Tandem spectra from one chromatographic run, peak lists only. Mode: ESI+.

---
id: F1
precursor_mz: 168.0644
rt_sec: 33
mass: [84.9568, 89.0590, 103.9677, 111.0446, 130.9794, 143.9952, 148.9066, 150.0626, 155.9584, 162.0146, 168.0623]
intensity: [18, 10, 7, 8, 13, 10, 7, 10, 6, 6, 100]

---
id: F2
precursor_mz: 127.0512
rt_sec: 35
mass: [84.9579, 85.9621, 120.9814, 127.0492]
intensity: [12, 4, 5, 100]

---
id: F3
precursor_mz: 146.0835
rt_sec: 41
mass: [86.0592, 114.9704, 128.0698, 136.9505]
intensity: [100, 7, 20, 4]

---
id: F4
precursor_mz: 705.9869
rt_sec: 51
mass: [87.1000, 248.9409, 258.8698, 261.9968, 264.9280, 343.3242, 371.9749, 481.0224, 521.0128, 556.5455, 582.0052, 602.0288, 640.9858, 644.0109, 644.1570, 645.0181, 660.8658, 663.0022]
intensity: [6, 5, 7, 5, 6, 7, 6, 5, 5, 6, 7, 16, 6, 100, 7, 15, 4, 6]

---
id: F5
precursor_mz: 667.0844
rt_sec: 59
mass: [115.0543, 270.0065, 287.9427, 308.9418, 392.9656, 394.9807, 439.4717, 442.8397, 456.9319, 475.9941, 477.9914, 540.0161, 564.6960, 604.9761, 620.2499, 622.0292, 623.0334, 628.8413]
intensity: [11, 10, 10, 10, 9, 7, 12, 11, 9, 12, 11, 7, 8, 9, 12, 100, 18, 10]

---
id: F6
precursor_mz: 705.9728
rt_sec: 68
mass: [86.0975, 86.9109, 243.9167, 272.8834, 288.9526, 295.9164, 441.0685, 496.4162, 539.9935, 545.1284, 551.8953, 556.8427, 562.0387, 582.0221, 602.0027, 644.0128, 645.0109, 685.8054]
intensity: [5, 12, 6, 6, 7, 7, 5, 7, 4, 6, 6, 5, 5, 8, 13, 100, 19, 5]

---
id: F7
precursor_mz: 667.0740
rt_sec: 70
mass: [200.0249, 206.9720, 248.9837, 269.9336, 299.1850, 357.9641, 364.9148, 393.9718, 411.9894, 477.9757, 486.8885, 539.9965, 548.1777, 558.0026, 622.0292, 623.0374, 635.9446, 653.6496]
intensity: [8, 6, 8, 7, 8, 7, 7, 7, 8, 10, 7, 12, 7, 13, 100, 15, 7, 7]

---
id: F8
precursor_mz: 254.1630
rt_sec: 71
mass: [147.9720, 156.1334, 156.9061, 159.9876, 167.1156, 177.1097, 195.1145, 195.9121, 208.2059, 213.9204, 219.2074, 220.1044, 226.9449, 231.0049, 237.1062, 237.9390, 243.9572]
intensity: [42, 43, 32, 35, 28, 48, 100, 35, 34, 86, 29, 43, 40, 57, 40, 43, 34]

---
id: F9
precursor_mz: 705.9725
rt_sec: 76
mass: [84.9108, 186.9695, 300.0134, 345.9421, 416.9571, 419.8442, 454.0039, 458.8539, 498.0011, 582.0187, 602.0261, 644.0103, 644.9984, 645.0520, 678.0007, 688.9956, 702.5084, 705.9795]
intensity: [4, 5, 4, 6, 6, 4, 8, 4, 6, 5, 26, 100, 9, 9, 5, 4, 6, 48]

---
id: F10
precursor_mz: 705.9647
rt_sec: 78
mass: [254.9236, 329.9528, 334.9389, 371.9636, 411.9893, 437.9431, 503.0755, 511.9374, 582.0243, 584.0450, 596.7667, 602.0095, 644.0205, 644.9965, 655.9796, 659.9941, 665.9738, 685.9840]
intensity: [15, 9, 7, 9, 10, 6, 12, 7, 7, 11, 7, 26, 100, 15, 6, 12, 7, 7]

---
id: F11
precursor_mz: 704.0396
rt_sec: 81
mass: [318.9294, 325.1343, 349.9603, 360.9133, 464.7354, 467.9428, 468.7655, 490.7905, 509.2043, 563.8391, 581.9951, 582.8881, 602.0208, 609.8274, 611.7545, 633.9994, 643.9215, 644.0076]
intensity: [9, 7, 9, 13, 8, 7, 5, 9, 8, 5, 9, 10, 24, 8, 8, 9, 9, 100]

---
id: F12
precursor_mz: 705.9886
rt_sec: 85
mass: [83.0629, 84.0821, 97.0284, 251.0310, 269.9389, 386.2274, 393.8296, 529.9675, 540.9834, 571.9674, 590.6967, 642.6743, 643.9102, 644.0137, 645.0158, 647.7329, 653.6588, 705.9855]
intensity: [9, 7, 7, 10, 8, 8, 8, 7, 8, 7, 11, 7, 9, 100, 13, 9, 10, 54]

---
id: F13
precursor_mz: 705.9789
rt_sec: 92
mass: [82.9439, 146.0005, 245.9336, 251.9689, 352.9400, 470.0887, 517.9960, 562.0106, 573.9365, 573.9708, 590.6389, 602.0257, 622.0207, 631.3293, 637.9827, 644.0101, 645.0049, 705.9780]
intensity: [13, 12, 12, 9, 11, 10, 10, 9, 9, 10, 10, 19, 10, 10, 16, 100, 10, 95]

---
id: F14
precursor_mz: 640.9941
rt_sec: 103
mass: [167.0209, 244.9276, 311.0140, 312.9508, 362.8185, 367.9632, 478.8317, 479.9890, 523.9654, 544.0745, 559.9443, 562.0193, 568.7736, 582.0215, 586.0747, 602.0259, 603.0319, 626.9678]
intensity: [16, 17, 18, 16, 18, 15, 16, 16, 25, 16, 20, 20, 21, 29, 26, 100, 22, 21]

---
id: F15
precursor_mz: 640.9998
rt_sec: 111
mass: [189.0077, 208.9232, 233.0312, 251.0482, 288.0092, 315.3391, 329.9608, 355.9510, 442.9174, 455.9904, 466.9527, 522.9905, 545.7277, 582.4048, 602.0305, 615.1347, 622.0004, 633.7280]
intensity: [37, 38, 30, 34, 22, 31, 23, 31, 34, 23, 25, 25, 22, 24, 100, 29, 33, 31]

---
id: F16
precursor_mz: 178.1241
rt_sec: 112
mass: [84.9582, 91.0530, 114.9700, 119.0496, 120.0543, 150.9728, 178.1212]
intensity: [4, 14, 3, 18, 4, 3, 100]

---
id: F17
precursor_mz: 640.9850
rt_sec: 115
mass: [123.0107, 228.9739, 231.9098, 243.9446, 321.8918, 340.2144, 368.8755, 393.9842, 411.9778, 455.9904, 477.9939, 531.0217, 539.9786, 562.0155, 573.9124, 580.9394, 582.0135, 602.0348]
intensity: [36, 35, 42, 30, 39, 30, 32, 42, 30, 33, 39, 33, 32, 68, 32, 32, 76, 100]

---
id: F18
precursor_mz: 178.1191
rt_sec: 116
mass: [116.9518, 118.9200, 119.0504, 130.9982, 132.9403, 135.9464, 153.9544, 165.0232, 178.1217]
intensity: [3, 4, 13, 8, 5, 4, 5, 4, 100]

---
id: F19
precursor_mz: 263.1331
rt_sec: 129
mass: [139.0518, 142.0554, 148.1211, 217.1030, 235.9340, 240.0305, 241.0975, 261.0598, 261.1311, 263.1356]
intensity: [5, 5, 3, 4, 7, 3, 5, 4, 100, 26]

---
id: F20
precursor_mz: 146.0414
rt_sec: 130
mass: [96.0638, 112.9896, 121.9654, 122.0172, 131.9617, 133.0313, 135.0522, 138.0182, 146.0433]
intensity: [20, 24, 26, 100, 33, 84, 36, 32, 66]

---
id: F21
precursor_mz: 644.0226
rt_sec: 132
mass: [158.1013, 239.0711, 311.9462, 331.9457, 370.9497, 470.8652, 500.0179, 504.0254, 522.0020, 522.9999, 584.5385, 585.0236, 602.0200, 603.0278, 626.5212, 641.0012, 641.4371, 644.0145]
intensity: [8, 5, 7, 7, 5, 6, 7, 6, 5, 6, 7, 7, 32, 7, 8, 10, 7, 100]

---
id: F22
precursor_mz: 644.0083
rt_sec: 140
mass: [136.9931, 170.9772, 192.0625, 340.9229, 386.8229, 414.9568, 477.2144, 523.7975, 536.0423, 573.6683, 596.0662, 602.0187, 640.8334, 640.9484, 641.0057, 641.5101, 642.2779, 644.0083]
intensity: [4, 4, 4, 5, 5, 5, 5, 4, 6, 4, 6, 17, 4, 4, 36, 7, 4, 100]

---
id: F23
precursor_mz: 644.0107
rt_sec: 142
mass: [188.0720, 246.9209, 255.0161, 264.9677, 288.9924, 320.8533, 321.1256, 362.1487, 478.2367, 501.9359, 517.1793, 561.9977, 579.9420, 602.0251, 639.9789, 641.0042, 641.5058, 644.0142]
intensity: [8, 7, 7, 7, 7, 6, 7, 6, 8, 7, 7, 7, 7, 28, 8, 49, 15, 100]

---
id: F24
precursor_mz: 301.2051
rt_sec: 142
mass: [89.0597, 133.0853, 177.1118, 195.1245, 283.1757, 284.1767]
intensity: [39, 24, 11, 4, 100, 9]

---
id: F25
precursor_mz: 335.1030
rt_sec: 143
mass: [207.0582, 221.0601, 227.2000, 233.0732, 236.0759, 249.0444, 251.0764, 265.0914, 274.0464, 275.1121, 282.0314, 291.0926, 293.1338, 301.1655, 311.1854, 331.2136, 333.1124, 335.1044]
intensity: [14, 8, 5, 15, 4, 5, 6, 4, 6, 24, 5, 5, 5, 5, 5, 6, 28, 100]

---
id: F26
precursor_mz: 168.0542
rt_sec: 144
mass: [84.9591, 113.0361, 123.0894, 124.0473, 125.0379, 129.0621, 133.0355, 139.0528, 148.0612, 149.0176, 149.0564, 155.0464, 163.0054, 168.0550]
intensity: [20, 11, 4, 6, 7, 11, 15, 5, 7, 4, 5, 10, 6, 100]

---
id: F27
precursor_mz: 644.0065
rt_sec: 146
mass: [216.0760, 235.8492, 246.9095, 250.9125, 304.0176, 500.1978, 561.0978, 563.2679, 582.0122, 602.0167, 603.0269, 608.9675, 611.4274, 621.8945, 621.9920, 641.0102, 641.4963, 644.0137]
intensity: [7, 7, 7, 7, 7, 8, 7, 9, 10, 19, 12, 7, 7, 6, 6, 36, 19, 100]

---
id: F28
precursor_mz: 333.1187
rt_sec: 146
mass: [83.0841, 124.0870, 160.9884, 181.0343, 189.0844, 205.0215, 221.0457, 222.9874, 227.1995, 259.0110, 275.1057, 281.0241, 282.9352, 288.1837, 305.1244, 310.1661, 331.2051]
intensity: [52, 32, 31, 45, 35, 39, 60, 45, 29, 100, 31, 32, 34, 31, 37, 35, 45]

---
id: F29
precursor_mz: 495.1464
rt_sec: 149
mass: [214.1538, 260.1688, 324.9382, 330.8470, 357.9926, 373.2157, 375.0182, 383.2781, 388.9910, 413.0732, 423.0278, 438.1003, 441.5001, 474.7497, 477.9204, 493.1287, 493.2171, 495.1474]
intensity: [8, 8, 7, 7, 7, 11, 7, 7, 8, 9, 8, 11, 11, 8, 9, 10, 10, 100]

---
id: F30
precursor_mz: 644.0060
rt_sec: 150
mass: [180.9503, 205.1024, 287.0938, 294.1178, 297.0375, 300.0344, 372.9808, 381.0372, 421.1106, 436.0060, 502.0858, 518.0051, 531.1813, 582.0224, 602.0234, 603.0135, 641.0023, 644.0114]
intensity: [8, 9, 10, 10, 7, 10, 7, 11, 12, 10, 7, 9, 7, 8, 31, 11, 26, 100]

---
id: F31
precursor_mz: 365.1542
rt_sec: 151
mass: [91.0756, 167.0276, 190.0462, 220.9023, 228.0308, 249.9268, 253.9951, 265.0989, 269.9329, 277.0933, 296.9529, 305.1524, 321.2083, 337.2067, 339.2248, 340.2216, 363.1624, 365.1590]
intensity: [5, 4, 3, 3, 4, 5, 5, 5, 5, 5, 5, 8, 5, 7, 3, 7, 100, 83]

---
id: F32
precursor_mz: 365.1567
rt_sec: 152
mass: [305.1570, 363.1624, 365.1605]
intensity: [7, 100, 12]

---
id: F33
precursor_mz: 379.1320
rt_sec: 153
mass: [176.9821, 207.0566, 233.0614, 233.1503, 247.0519, 249.0627, 251.0790, 274.9674, 277.0974, 299.1795, 300.1862, 301.1217, 319.1399, 320.1365, 321.1310, 369.0496, 377.1444, 379.1353]
intensity: [6, 5, 9, 7, 6, 6, 7, 5, 5, 6, 7, 6, 15, 9, 9, 6, 100, 72]

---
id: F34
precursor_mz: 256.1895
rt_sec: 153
mass: [123.0786, 181.1039, 196.1304, 210.0932, 212.0654, 213.0810, 221.1654, 238.1813, 239.1406, 239.1834, 256.1928]
intensity: [2, 3, 3, 3, 3, 3, 2, 20, 4, 5, 100]

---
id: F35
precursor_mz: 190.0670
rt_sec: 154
mass: [91.0261, 114.9661, 125.9612, 126.0452, 133.0312, 134.9445, 135.0484, 139.0507, 139.9830, 143.0000, 148.0388, 149.9693, 161.0659, 169.0596, 178.0039, 190.0666]
intensity: [9, 8, 7, 9, 10, 8, 8, 41, 8, 5, 11, 10, 31, 9, 12, 100]

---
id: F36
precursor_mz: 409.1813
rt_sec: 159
mass: [182.0587, 294.8326, 349.1880, 379.0187, 407.1898, 409.1855]
intensity: [4, 4, 13, 4, 100, 73]

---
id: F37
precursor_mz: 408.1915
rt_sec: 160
mass: [288.7822, 349.1837, 350.1836, 351.1857, 408.1906]
intensity: [4, 52, 7, 3, 100]

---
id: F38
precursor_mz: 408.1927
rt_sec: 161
mass: [349.1835, 350.1858, 408.1918]
intensity: [63, 12, 100]

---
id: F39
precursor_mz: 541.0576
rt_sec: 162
mass: [156.0114, 157.0108, 271.0319, 272.0369, 273.0269]
intensity: [38, 4, 100, 7, 12]

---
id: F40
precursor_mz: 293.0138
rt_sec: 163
mass: [114.0320, 130.0758, 171.1378, 179.0013, 186.0897, 197.8418, 199.9595, 201.9444, 240.0258, 244.0955, 269.0168, 287.9808, 293.0113]
intensity: [6, 5, 6, 5, 7, 7, 6, 5, 6, 9, 5, 6, 100]

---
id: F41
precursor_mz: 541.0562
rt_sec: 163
mass: [156.0114, 158.0076, 271.0320, 272.0344, 273.0244]
intensity: [50, 3, 100, 20, 8]

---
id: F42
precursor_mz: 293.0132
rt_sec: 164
mass: [139.1139, 173.0855, 180.0705, 195.9679, 197.0092, 199.9514, 207.0206, 221.1581, 229.0740, 235.8949, 261.1552, 279.9952, 291.0765, 293.0138]
intensity: [9, 6, 6, 9, 7, 7, 9, 14, 11, 8, 8, 9, 7, 100]

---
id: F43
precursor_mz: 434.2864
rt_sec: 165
mass: [89.0592, 133.0855, 177.1117, 221.1383, 265.1623, 327.2033, 415.2538, 416.2563, 417.2560, 432.2810]
intensity: [31, 34, 19, 7, 3, 3, 100, 23, 5, 34]

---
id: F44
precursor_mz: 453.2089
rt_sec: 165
mass: [156.0162, 163.1028, 167.0667, 186.0538, 257.1133, 261.1009, 271.0310, 307.1397, 315.1831, 321.0918, 326.1693, 337.2122, 373.9088, 426.0166, 450.2088, 450.7618, 451.2130, 453.2120]
intensity: [5, 4, 3, 3, 5, 4, 3, 3, 3, 3, 5, 5, 5, 4, 3, 4, 23, 100]

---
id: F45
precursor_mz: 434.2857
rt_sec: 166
mass: [89.0591, 133.0856, 177.1116, 221.1389, 265.1646, 327.2026, 371.2263, 415.2538, 416.2576, 417.2600, 432.2804]
intensity: [31, 44, 19, 6, 3, 3, 5, 100, 19, 6, 34]

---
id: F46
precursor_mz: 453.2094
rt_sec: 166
mass: [393.2098, 451.2145, 453.2111]
intensity: [13, 100, 17]

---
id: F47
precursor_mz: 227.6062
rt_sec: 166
mass: [97.9934, 109.0112, 126.0486, 143.0016, 145.0181, 148.0561, 161.0231, 161.0659, 163.0264, 167.1085, 179.9116, 181.9531, 182.0387, 183.0656, 189.0424, 205.0928, 207.0533, 225.0425]
intensity: [17, 16, 21, 25, 33, 16, 19, 62, 59, 14, 15, 15, 16, 17, 20, 100, 27, 19]

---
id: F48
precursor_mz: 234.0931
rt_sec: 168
mass: [82.0656, 93.0684, 99.9880, 139.0535, 148.0543, 151.0278, 152.0589, 153.0813, 161.0713, 171.1433, 175.1453, 186.9868, 190.0563, 203.0708, 205.0909, 207.0446, 216.0657, 234.0932]
intensity: [6, 8, 8, 13, 9, 14, 10, 5, 14, 7, 6, 8, 9, 7, 14, 5, 5, 100]

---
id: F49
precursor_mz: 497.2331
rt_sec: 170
mass: [149.0941, 177.1692, 193.0598, 197.1198, 220.1013, 268.1026, 308.1027, 383.0834, 393.2100, 426.2840, 437.2416, 455.1052, 471.1054, 477.1100, 494.2751, 494.4559, 495.2440, 497.2365]
intensity: [4, 5, 4, 4, 4, 4, 4, 4, 5, 4, 8, 4, 4, 5, 5, 5, 71, 100]

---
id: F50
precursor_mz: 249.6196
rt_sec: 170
mass: [98.9725, 121.0640, 145.0167, 161.0628, 162.0714, 162.1349, 163.0299, 174.0801, 183.0779, 189.0419, 196.0866, 205.0447, 205.0889, 207.0522, 219.0781, 227.0652, 227.1051, 233.0730]
intensity: [19, 22, 32, 21, 42, 24, 48, 23, 40, 48, 25, 19, 100, 61, 19, 24, 79, 45]

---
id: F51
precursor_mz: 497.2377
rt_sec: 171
mass: [437.2371, 495.2411, 497.2390]
intensity: [10, 100, 13]

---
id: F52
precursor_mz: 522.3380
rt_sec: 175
mass: [87.0430, 89.0588, 90.0624, 133.0852, 134.0888, 177.1120, 178.1161, 221.1389, 265.1624, 459.2822, 503.3063, 504.3095, 505.3133, 520.3326, 522.3390]
intensity: [3, 44, 3, 46, 3, 20, 4, 7, 4, 3, 100, 23, 5, 89, 5]

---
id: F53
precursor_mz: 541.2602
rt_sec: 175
mass: [163.0512, 168.9727, 231.1099, 239.1251, 247.9341, 257.8730, 278.0525, 279.1490, 297.1975, 311.1494, 461.1165, 481.2176, 481.2669, 482.2608, 486.4753, 496.1419, 539.2663, 541.2603]
intensity: [3, 2, 2, 2, 2, 2, 2, 3, 2, 2, 3, 2, 5, 2, 2, 2, 60, 100]

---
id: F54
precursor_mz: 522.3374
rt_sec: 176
mass: [89.0589, 133.0857, 177.1120, 221.1376, 265.1616, 459.2833, 503.3058, 504.3098, 505.3122, 520.3326, 522.3387]
intensity: [45, 51, 20, 9, 4, 4, 100, 20, 5, 87, 5]

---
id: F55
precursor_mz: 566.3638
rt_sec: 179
mass: [87.0427, 89.0594, 133.0852, 177.1118, 265.1657, 547.3325, 548.3376, 549.3373, 564.3594, 566.3612]
intensity: [4, 36, 29, 15, 3, 72, 14, 4, 100, 5]

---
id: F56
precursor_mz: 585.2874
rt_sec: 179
mass: [327.0003, 367.0898, 451.3101, 456.7032, 525.2913, 526.2902, 558.0187, 583.2948, 585.2869]
intensity: [4, 4, 3, 3, 17, 5, 7, 100, 92]

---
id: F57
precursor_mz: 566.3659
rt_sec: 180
mass: [87.0439, 89.0593, 133.0856, 134.0880, 177.1119, 547.3325, 548.3345, 549.3400, 564.3584, 566.3682]
intensity: [4, 33, 33, 3, 16, 71, 18, 6, 100, 7]

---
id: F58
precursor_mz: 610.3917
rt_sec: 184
mass: [87.0428, 89.0591, 133.0858, 177.1122, 591.3578, 592.3613, 608.3840, 610.3893]
intensity: [5, 36, 25, 8, 42, 8, 100, 8]

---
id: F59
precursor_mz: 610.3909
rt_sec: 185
mass: [89.0595, 133.0858, 175.0977, 177.1110, 221.1393, 265.1660, 591.3598, 592.3656, 593.3594, 608.3848, 610.3993]
intensity: [25, 21, 3, 11, 5, 4, 45, 11, 5, 100, 5]

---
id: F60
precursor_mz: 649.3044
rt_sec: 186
mass: [87.0447, 89.0645, 205.0170, 219.1370, 235.0585, 324.9501, 327.1378, 364.1134, 365.0433, 451.1801, 460.8300, 571.1771, 591.3727, 605.3688, 622.0148, 622.4009, 647.2880, 649.3028]
intensity: [7, 10, 6, 6, 6, 5, 6, 5, 6, 7, 7, 6, 6, 6, 5, 6, 6, 100]

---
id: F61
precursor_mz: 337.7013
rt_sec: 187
mass: [89.0591, 90.0654, 133.0847, 144.0751, 166.0888, 177.1168, 188.1038, 207.0537, 210.1223, 232.1282, 251.0843, 283.1695, 297.1531, 315.1642, 321.1208, 329.1848, 329.6944, 336.1978]
intensity: [100, 13, 29, 49, 89, 14, 75, 33, 23, 14, 26, 12, 12, 15, 15, 27, 28, 17]

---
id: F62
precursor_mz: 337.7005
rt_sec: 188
mass: [89.0595, 133.0832, 144.0775, 161.0617, 163.0267, 165.7975, 166.0905, 181.0306, 188.1036, 210.1186, 233.0670, 240.1134, 246.0107, 251.0732, 254.1453, 315.1587, 321.1226, 329.1895]
intensity: [100, 97, 59, 29, 18, 22, 57, 16, 55, 20, 29, 37, 18, 35, 20, 30, 22, 62]

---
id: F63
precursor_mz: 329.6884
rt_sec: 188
mass: [89.0587, 133.0867, 144.0753, 156.1032, 166.0894, 170.9810, 177.1121, 178.1121, 179.0881, 181.0185, 188.1066, 210.1081, 217.1120, 269.0600, 273.1112, 279.1123, 291.0522, 323.0731]
intensity: [100, 43, 57, 10, 49, 14, 22, 13, 12, 9, 11, 22, 12, 9, 8, 10, 9, 9]

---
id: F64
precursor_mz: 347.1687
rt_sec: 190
mass: [95.0855, 172.9424, 177.1140, 183.1671, 185.0169, 217.0167, 235.1403, 239.0504, 246.9205, 270.7792, 285.8947, 345.2165, 347.1700]
intensity: [5, 5, 6, 6, 6, 4, 6, 4, 4, 7, 5, 5, 100]

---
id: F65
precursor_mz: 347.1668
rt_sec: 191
mass: [79.8769, 80.0523, 87.0424, 89.0598, 102.0695, 104.0424, 124.0822, 133.0853, 134.0852, 155.0964, 166.0910, 170.0518, 177.1092, 190.9325, 221.1401, 273.0920, 325.0859, 347.1668]
intensity: [10, 17, 10, 100, 20, 11, 26, 46, 8, 10, 12, 10, 21, 11, 17, 8, 8, 51]

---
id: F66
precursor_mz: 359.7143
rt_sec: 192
mass: [89.0604, 133.0830, 134.0877, 144.0747, 166.0889, 188.1059, 210.1175, 221.1345, 232.1314, 239.1475, 254.1479, 322.7743, 337.1656, 351.2003, 351.6694, 351.7022, 352.1965, 358.1944]
intensity: [100, 58, 25, 48, 52, 47, 41, 16, 27, 11, 23, 17, 19, 20, 13, 29, 11, 11]

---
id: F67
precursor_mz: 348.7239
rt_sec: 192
mass: [89.0585, 124.0787, 131.0656, 133.0865, 144.0733, 155.1000, 164.0984, 166.0895, 177.1095, 178.1139, 188.1044, 199.0813, 221.1346, 239.1541, 243.1142, 243.7409, 309.1969, 347.1718]
intensity: [100, 22, 22, 98, 13, 17, 10, 27, 61, 10, 24, 10, 11, 11, 10, 10, 16, 22]

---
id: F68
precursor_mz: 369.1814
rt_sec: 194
mass: [80.0547, 89.0599, 90.0626, 102.0663, 133.0834, 155.0974, 157.1056, 164.1039, 177.1134, 199.1306, 243.1526, 245.1402, 307.0347, 314.0104, 322.9977, 353.0135, 362.7452, 369.1832]
intensity: [6, 36, 5, 9, 19, 21, 5, 6, 20, 9, 7, 5, 6, 5, 7, 5, 6, 100]

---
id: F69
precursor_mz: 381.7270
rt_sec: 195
mass: [89.0583, 102.0642, 133.0847, 144.0789, 166.0892, 175.0890, 177.1109, 178.1222, 188.1037, 199.1250, 210.1160, 221.1412, 232.1291, 262.1259, 276.1541, 318.2028, 373.2160, 373.7209]
intensity: [100, 8, 65, 20, 29, 7, 31, 9, 15, 9, 30, 12, 21, 10, 9, 8, 55, 22]

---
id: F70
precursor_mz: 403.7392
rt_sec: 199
mass: [89.0598, 102.0679, 131.0720, 133.0851, 144.0766, 166.0901, 177.1123, 178.1135, 188.1032, 210.1185, 221.1402, 232.1304, 254.1414, 276.1559, 353.2187, 384.2299, 395.2259, 395.7303]
intensity: [59, 11, 12, 100, 17, 96, 49, 9, 72, 46, 35, 27, 13, 10, 9, 11, 77, 23]

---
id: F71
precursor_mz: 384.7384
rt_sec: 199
mass: [80.0540, 87.0454, 89.0591, 90.0622, 102.0679, 109.0603, 117.0898, 124.0822, 133.0854, 134.0915, 146.0924, 155.0992, 177.1112, 199.1279, 219.1187, 221.1089, 221.1425, 265.1665]
intensity: [14, 8, 100, 7, 20, 4, 6, 15, 98, 4, 16, 21, 37, 9, 4, 5, 11, 5]

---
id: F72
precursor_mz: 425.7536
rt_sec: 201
mass: [89.0595, 133.0849, 144.0729, 166.0934, 177.1123, 188.1036, 199.1257, 210.1177, 221.1375, 243.1474, 254.1395, 265.1634, 276.1686, 406.2470, 414.7569, 417.2408, 417.7398, 424.1991]
intensity: [100, 62, 10, 38, 25, 21, 10, 27, 10, 11, 23, 9, 8, 8, 8, 28, 15, 17]

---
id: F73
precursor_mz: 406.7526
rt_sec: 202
mass: [80.0539, 89.0585, 90.0617, 102.0669, 124.0794, 133.0583, 133.0859, 146.0935, 155.1002, 164.1042, 168.1059, 175.0989, 177.1136, 199.1250, 221.1380, 243.1656, 265.1612, 405.2506]
intensity: [16, 100, 6, 12, 10, 5, 84, 17, 21, 4, 11, 5, 58, 22, 14, 6, 4, 4]

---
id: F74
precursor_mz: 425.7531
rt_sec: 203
mass: [89.0591, 103.0372, 133.0854, 144.0763, 166.0920, 173.0823, 177.1091, 188.1022, 195.0916, 199.1285, 210.1165, 221.1397, 222.1400, 232.1313, 254.1445, 276.1537, 417.2436, 417.7442]
intensity: [100, 10, 32, 11, 27, 11, 19, 40, 7, 10, 6, 14, 7, 14, 6, 9, 20, 23]

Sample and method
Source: Homo sapiens
MS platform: maXis impact HD
This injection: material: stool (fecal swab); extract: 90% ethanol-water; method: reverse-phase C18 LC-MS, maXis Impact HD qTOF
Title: American Gut Phase 1 - Metabolomics
Keywords: human, stool, fecal, metabolome
MassIVE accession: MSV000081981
